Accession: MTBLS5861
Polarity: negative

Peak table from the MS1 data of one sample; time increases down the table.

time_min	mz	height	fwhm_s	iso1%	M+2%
12.62	921.479	1.4e4	15	215	-
12.62	702.809	1.4e4	13	56	-
12.62	921.064	1.1e4	16	108	-
12.62	922.083	1.1e4	10	92	-
12.65	919.624	1.7e5	20	-	-
12.65	934.671	1.1e5	28	58	24
12.65	920.740	8.8e4	16	44	-
12.65	920.782	6.6e4	18	69	30
12.65	894.820	4.2e4	8	-	-
12.65	706.578	3.5e4	23	38	-
12.65	831.636	3.3e4	20	-	-
12.65	832.644	3.3e4	20	40	-
12.65	921.964	1.4e4	15	54	-
12.65	921.443	1.3e4	15	-	-
12.65	922.119	1.3e4	11	-	-
12.65	248.974	1.2e4	38	-	-
12.65	921.372	1.1e4	11	-	-
12.65	920.994	1.0e4	11	108	-
12.67	768.640	1.3e5	16	51	15
12.67	920.704	1.1e5	16	55	-
12.67	893.437	5.5e4	21	-	-
12.67	893.368	5.2e4	20	-	-
12.67	857.652	3.3e4	16	-	-
12.67	728.704	2.6e4	7	-	-
12.67	829.673	2.1e4	16	-	-
12.67	654.606	1.3e4	20	-	-
12.70	794.656	1.5e5	16	52	18
12.70	894.713	1.4e5	18	19	7
12.70	798.797	2.7e4	21	-	-
12.70	854.677	2.3e4	16	55	-
12.70	895.204	2.2e4	18	65	37
12.70	892.434	1.6e4	13	-	-
12.70	922.004	1.5e4	15	-	-
12.70	892.370	1.3e4	11	-	-
12.73	893.252	6.2e4	15	-	-
12.73	893.193	4.3e4	21	-	-
12.73	894.166	4.2e4	18	45	-
12.73	894.410	4.1e4	16	85	-
12.73	894.343	3.1e4	18	75	-
12.73	922.756	1.3e4	18	-	-
